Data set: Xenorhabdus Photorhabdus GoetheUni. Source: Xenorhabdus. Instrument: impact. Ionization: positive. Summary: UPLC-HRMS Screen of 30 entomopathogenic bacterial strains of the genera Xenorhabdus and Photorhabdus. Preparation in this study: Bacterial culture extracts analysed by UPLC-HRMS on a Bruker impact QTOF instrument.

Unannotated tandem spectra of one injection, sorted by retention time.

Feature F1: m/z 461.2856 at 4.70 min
461.2857:13,433.2942:8,427.3013:13
410.2902:3,409.2923:6,360.1918:3
348.2035:5,330.1926:3,263.1375:3
252.1510:7,251.1501:64,244.1286:3
229.1544:5,224.1597:5,223.1551:66
217.1347:4,213.1227:5,211.1442:4
206.1281:10,197.1264:4,183.1465:8
178.1331:20,169.1337:3,156.0763:3
138.0656:7,136.0739:3,133.0837:4
129.1005:6,128.1048:3,126.0511:3
120.0791:5,116.0688:4,111.0712:3
110.0696:100,101.0693:3,99.0898:4

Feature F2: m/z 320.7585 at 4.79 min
320.7596:18,312.2476:2,302.2629:3
301.2595:13,255.1702:3,228.1781:5
227.1754:47,213.1607:2,200.1828:2
199.1803:18,196.1331:9,189.1783:3
188.1756:28,185.1653:3,171.1494:7
157.1371:5,143.0886:7,142.0851:96
120.0796:2,116.0689:2,115.0927:6
114.0898:100

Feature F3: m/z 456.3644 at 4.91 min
456.3659:6,428.3047:21,427.3020:100
410.2934:9,409.2913:41,391.2798:1
368.2736:5,367.2704:21,269.1858:6
255.1812:3,254.1967:1,241.1917:2
237.1714:6,220.1431:1,212.1757:8
199.1805:1,195.1490:7,183.1495:2
167.1534:3,156.1026:3,142.1181:1
142.0960:10,141.1122:7,136.0741:2
129.1017:2,128.1065:10,124.0847:2
120.0793:2,116.0693:3,114.0897:5
110.0698:3,104.0516:1,100.0931:1
100.0742:8,99.0900:32,98.0820:2

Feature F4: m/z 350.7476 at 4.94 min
350.7483:29,345.2857:2,344.2841:18
343.2812:100,340.2590:4,326.2550:7
294.2278:1,273.1259:1,247.1295:1
246.1339:5,245.1317:40,240.1818:1
231.1989:2,230.1973:14,229.1570:2
227.1756:5,218.1398:4,217.1366:38
215.1762:2,213.1686:8,201.1596:2
199.1802:2,196.1336:2,185.1644:4
169.1335:10,158.0998:5,143.0883:5
142.0851:64,131.1277:5,120.0799:1
116.0687:1,115.0926:4,114.0899:66
104.0507:4,102.0895:8,100.1103:3

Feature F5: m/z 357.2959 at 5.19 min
357.2950:6,344.2832:6,343.2811:28
326.2531:5,261.1596:7,259.1472:3
245.1322:5,233.1646:5,231.1522:3
230.1974:6,227.1764:3,217.1359:7
215.1750:4,213.1704:10,199.1811:3
196.1328:2,188.1774:2,185.1649:3
183.1480:2,169.1324:3,156.1013:8
143.0884:4,142.0849:47,131.1269:3
129.1026:5,128.1055:15,120.0789:11
118.0667:3,116.0691:2,115.0930:6
114.0897:100,110.0698:2,104.0514:3
102.0896:10,101.1138:4,100.1102:61

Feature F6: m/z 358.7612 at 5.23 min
358.7624:31,356.7752:9,344.2848:17
343.2809:100,340.2643:3,326.2539:5
262.1626:5,261.1595:34,259.1476:3
245.1315:18,244.2125:7,234.1678:3
233.1647:19,231.1518:4,230.1973:11
229.1546:4,227.1779:7,217.1369:22
215.1750:6,213.1700:11,199.1795:4
196.1337:3,185.1642:4,169.1337:5
156.1025:4,143.0884:6,142.0851:70
131.1276:5,128.1052:6,120.0793:7
118.0671:8,116.0691:4,115.0930:5
114.0898:77,102.0895:18,100.1100:19

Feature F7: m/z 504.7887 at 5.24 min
504.7920:4,503.2460:2,503.2144:4
502.2746:2,501.2918:2,468.2445:5
438.2749:2,401.7364:2,387.7228:2
348.7810:2,339.2031:3,329.1811:2
327.1428:3,325.1874:3,302.1508:3
245.1287:3,244.1273:5,231.1150:10
230.1127:100,229.1525:5,229.0968:9
226.1186:5,213.1244:7,213.0863:7
198.1271:2,197.1261:3,185.1640:4
184.0766:4,173.1283:3,169.1345:2
147.0746:3,136.0755:3,133.0600:3
129.1018:2,120.0794:2,116.0684:9

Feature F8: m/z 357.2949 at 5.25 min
357.2964:19,344.2836:4,343.2809:21
326.2545:4,261.1595:10,245.1319:10
244.2114:6,240.1453:5,233.1635:5
230.1972:4,229.1547:4,227.1793:3
217.1362:8,215.1748:5,213.1701:4
199.1798:3,183.1495:2,183.1235:3
181.0963:2,169.1327:3,158.0981:2
156.1017:3,153.1014:5,142.0849:42
141.1003:4,131.1275:4,128.1057:8
120.0790:8,118.0668:4,116.0686:3
115.0929:7,114.0898:100,112.0856:2
104.0515:3,102.0893:20,100.1103:17

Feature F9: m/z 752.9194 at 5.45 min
752.9241:4,744.4117:3,655.3672:5
654.3632:24,653.3617:69,644.3608:3
643.8588:3,639.3540:4,638.3500:12
637.3414:4,636.3392:8,635.3513:15
625.3665:4,620.3387:4,546.2976:4
545.7986:4,545.2937:6,540.2775:8
537.3036:5,531.3004:2,530.2962:7
522.2694:5,454.2473:4,453.2455:24
425.2502:6,357.1900:3,341.1634:3
340.1613:12,331.1592:3,326.2065:4
316.1864:17,230.1136:3,229.1544:8
226.1185:10,216.1415:11,215.1388:100

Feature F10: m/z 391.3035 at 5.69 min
391.3039:32,388.2213:6,385.2928:7
369.9537:12,344.2836:13,343.2808:42
341.2602:20,340.2588:100,329.2649:16
327.2484:11,326.2440:76,318.1456:6
278.2209:15,275.1368:14,261.1245:12
245.1635:8,245.1285:10,233.1635:7
230.1982:16,229.1542:18,228.1788:8
227.1752:55,217.1332:7,214.1615:10
213.1608:53,199.1802:49,188.1430:9
185.1646:46,155.0802:10,142.0848:69
136.0746:15,132.0797:7,120.0790:14
116.0692:52,114.0897:67,110.0694:9

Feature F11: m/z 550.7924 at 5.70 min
550.7882:5,545.4109:3,507.2594:5
439.2912:7,420.2238:6,419.7269:12
399.2040:4,366.2212:5,365.2185:21
360.1902:7,338.2250:4,337.2232:19
326.2077:13,324.2289:3,316.1504:6
263.1387:17,252.1353:4,245.1285:8
235.1433:21,232.1016:4,231.0980:34
230.1133:100,229.1539:5,227.1751:3
227.1034:3,217.1334:7,215.1397:5
213.0865:12,211.1438:13,199.1434:4
183.1482:9,171.1498:3,155.0807:5
136.0746:10,129.1015:4,116.0686:13

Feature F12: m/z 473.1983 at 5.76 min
473.1986:100,458.2528:2,457.2494:19
456.2466:68,438.2369:3,400.2603:1
399.2031:3,365.2201:2,340.2604:2
337.2262:1,280.1737:2,279.1691:5
263.1712:3,244.1307:1,229.1531:2
227.1761:2,217.1358:3,217.1063:2
213.1232:2,212.1034:2,199.1776:1
196.0942:1,195.1489:1,183.1473:5
173.0848:2,166.0862:2,155.0790:2
151.0835:2,140.1408:1,136.0750:4
129.1003:2,120.0793:2,116.0694:14
115.0844:2,110.0692:5,98.0570:1

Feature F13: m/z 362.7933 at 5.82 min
362.7939:20,360.2718:3,358.2987:2
357.2964:8,355.2790:4,354.2758:16
333.8503:1,244.2135:5,242.1931:2
241.1913:9,227.1770:7,213.1961:5
200.1839:2,199.1805:5,157.1040:4
156.1012:19,148.0747:1,142.0846:6
131.1283:2,129.1024:4,128.1057:24
120.0789:2,116.0693:3,114.0902:7
110.0703:1,101.1138:6,100.1103:100
95.0843:1

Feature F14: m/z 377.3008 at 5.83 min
375.2922:8,374.9591:34,374.2900:100
369.2865:4,368.9518:10,368.2861:22
360.2747:3,354.2711:3,340.2592:8
324.2900:5,295.2261:5,294.8917:11
289.2166:5,283.7182:3,258.1999:4
257.1972:22,240.1711:4,227.1757:9
222.1605:4,212.1753:3,188.1755:6
142.0851:12,130.1042:5,129.1010:73
123.1150:5,116.0691:4,114.0901:6
109.0997:5,101.1055:4,97.0994:4
95.0838:9

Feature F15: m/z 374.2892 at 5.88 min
374.2899:100,371.2934:5,370.9585:25
370.2900:51,369.2833:1,368.9514:4
368.2862:12,365.2868:2,364.9535:8
364.2863:13,360.2754:2,359.2772:1
358.9461:3,354.2725:2,340.2591:3
324.2899:2,321.2451:1,312.2881:2
295.2259:4,294.8926:8,289.2167:2
257.1968:7,240.1704:1,229.1543:3
227.1748:2,222.1593:2,188.1758:1
130.1045:1,129.1008:21,109.1002:1
97.0992:2,95.0836:2

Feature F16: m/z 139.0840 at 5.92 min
139.0845:80,128.0674:4,126.0411:7
122.1493:3,122.0591:6,121.0711:10
120.0411:8,117.0591:5,113.8460:3
112.0824:5,111.0900:26,111.0689:6
110.0596:100,107.0851:9,99.0669:10
96.0416:15,95.0472:9

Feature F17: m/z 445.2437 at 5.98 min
445.2431:4,417.2121:3,400.2054:10
399.2020:37,384.2321:15,383.2289:82
379.6964:6,374.2902:14,371.2057:4
365.2187:3,360.1916:7,342.1815:4
337.2235:5,331.1708:4,314.6803:4
314.1784:10,302.1491:4,287.1794:4
286.1761:23,264.1418:6,263.1384:45
252.1340:4,246.1314:5,245.1284:36
236.1475:11,235.1438:100,230.1580:10
229.1543:90,218.1365:4,217.1337:26
183.1486:4,155.0806:18,137.0770:9
136.0744:90,127.0850:7,120.0790:6

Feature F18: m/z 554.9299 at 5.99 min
554.9319:57,553.3788:30,552.3755:100
548.4279:4,547.9274:9,477.2343:3
439.2934:6,433.2074:13,385.2924:6
374.9571:3,374.2912:16,360.1919:4
342.2389:10,340.2584:6,326.2429:4
325.2328:3,324.2271:20,279.1708:3
261.1295:3,257.1968:4,245.1320:3
244.1282:6,230.1586:12,230.1127:3
229.1544:84,227.1064:3,217.1066:13
213.1612:3,212.1443:4,211.1430:36
199.1435:3,183.1488:14,171.1502:3
129.1007:10,120.0789:3,116.0694:17

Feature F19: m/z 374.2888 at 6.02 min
374.2898:100,370.2883:1,369.2851:1
368.9515:3,368.2863:8,362.9453:1
360.2741:1,355.9373:1,354.2705:1
349.9342:1,324.2891:2,321.2455:1
306.2799:1,295.2261:2,294.8921:4
289.2176:1,257.1970:3,229.1549:1
129.1009:8,123.1149:1,109.0992:1
97.0990:1,95.0838:1

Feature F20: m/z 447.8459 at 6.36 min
447.8483:55,446.3129:19,445.3094:29
442.3520:47,439.3193:18,434.2795:19
427.2997:43,385.2888:39,378.9625:18
370.2919:17,341.2610:38,340.2606:95
334.7604:22,326.2424:51,311.1395:18
283.2041:17,279.1705:35,229.1580:27
227.1761:51,215.1375:33,213.1606:18
211.1444:29,201.1244:22,199.1793:34
197.1270:20,173.1272:18,171.1091:19
154.0851:34,148.0756:32,144.0769:21
142.0845:100,129.1014:70,120.0798:21
116.0699:41,114.0898:69,109.0981:18

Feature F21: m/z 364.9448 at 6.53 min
364.9485:100,362.9482:9,362.2806:9
360.9485:8,360.2704:8,359.9436:15
359.2732:23,358.9441:20,355.2552:8
340.2574:16,324.2876:10,294.8909:19
294.2822:8,291.1801:13,282.2289:11
272.2324:14,257.1978:14,253.2262:10
253.1191:8,229.1523:8,171.1117:12
154.0836:20,149.1331:9,148.0753:11
142.0851:20,129.1009:71,116.0692:36

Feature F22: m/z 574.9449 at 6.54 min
574.9459:100,571.4030:2,565.9421:5
556.8260:2,493.7737:2,463.3253:3
441.2982:4,435.3334:2,431.2656:3
385.2932:6,384.3009:3,383.9774:2
378.2878:4,364.2557:3,360.1935:3
352.3187:3,326.2013:3,323.1938:6
312.1926:18,267.2053:4,257.1974:4
251.1758:2,245.1153:2,244.1276:2
239.2087:5,229.1529:9,227.1036:3
215.1388:7,213.1218:4,197.1257:3
187.1072:3,157.0834:8,154.0856:2
129.1020:11,116.0691:11,110.0690:2

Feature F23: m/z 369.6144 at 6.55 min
367.9406:37,367.2653:10,365.9477:14
365.2859:9,364.9489:14,364.2813:24
363.2744:9,340.2643:9,324.2901:15
294.8914:15,259.2007:25,257.1959:23
228.1774:11,227.1742:84,199.1802:100
154.0858:30,146.1159:50,130.0493:9
129.1010:64,116.0691:24,95.0839:30

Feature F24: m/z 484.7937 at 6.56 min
484.7911:12,473.2781:32,468.3160:20
419.7516:12,409.2940:12,398.2456:13
397.2431:42,379.2921:17,378.9586:31
374.2914:14,367.2692:16,346.2119:27
345.7144:98,342.1788:27,340.2610:34
327.2502:12,326.2055:16,298.1814:14
297.6872:43,297.1872:100,279.1701:26
263.1388:15,229.1536:28,227.1780:15
221.1288:14,218.1156:13,199.1424:15
171.1143:11,165.0992:16,154.0872:17
142.0843:16,133.0854:21,132.1006:96
129.1002:27,120.0788:24,116.0694:62

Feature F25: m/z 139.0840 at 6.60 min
139.0846:88,128.9630:8,122.0589:18
120.0420:14,117.0681:14,112.0735:10
112.0616:11,111.0928:15,110.0588:100
109.9940:6,103.8964:7,100.9388:11
100.0714:9,98.9541:7,98.0058:4
97.0450:10,96.0425:20,95.0487:12

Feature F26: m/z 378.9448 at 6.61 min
377.2790:21,376.7790:30,375.2959:63
374.9595:64,374.2818:20,373.9600:14
372.9553:22,370.2775:28,368.9557:37
363.2819:21,354.2721:13,297.0825:37
295.2216:18,279.0730:15,257.1967:24
227.1734:15,171.1138:19,154.0853:36
148.0739:21,129.1002:100,116.0688:50
109.1002:28

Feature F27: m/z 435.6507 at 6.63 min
433.9706:8,432.3022:6,431.9774:5
429.3128:5,427.3374:5,426.8360:8
423.3006:8,419.2998:6,398.2844:7
385.2913:6,383.9642:5,383.2911:5
378.9608:7,378.2892:30,374.2906:10
370.2915:8,312.2893:8,174.0543:8
172.1156:6,171.1124:80,155.0882:10
154.0849:100,129.1009:20,122.0589:8
116.0686:8

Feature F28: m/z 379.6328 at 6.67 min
377.9573:7,377.2796:14,376.7793:36
376.2841:5,374.2961:41,373.9625:100
368.2882:14,367.9536:21,359.9518:5
340.3208:12,322.3100:5,297.0859:6
295.2263:17,294.8916:34,289.2169:10
257.1964:19,240.1695:5,130.1037:6
129.1009:61,97.0994:11

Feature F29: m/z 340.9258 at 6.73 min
320.7209:16,294.8969:24,289.2209:15
268.2259:14,257.1981:35,227.1753:17
199.1790:19,195.1494:17,171.1133:19
154.0856:44,151.0845:100,148.0736:25
144.0669:22,142.0831:16,131.0843:17
130.0492:15,129.1006:93,122.0615:23
120.0792:35,116.0673:18,114.0902:27
95.0827:27

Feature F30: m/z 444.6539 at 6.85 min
442.2985:4,441.2972:8,409.2938:4
398.2791:4,385.2900:10,373.2874:4
324.2882:4,283.1759:3,257.1985:14
248.1394:4,240.1731:5,222.1602:9
220.1463:4,212.1746:4,205.1343:4
186.1115:4,171.1129:27,156.1005:4
155.0879:17,154.0852:100,151.0865:4
139.0856:10,135.1162:4,130.1038:8
130.0644:4,129.1005:78,128.1052:5
126.0897:6,123.0625:6,122.0593:37
120.0793:10,116.0693:15,109.1000:4
107.0836:4,101.1067:4,96.0790:4
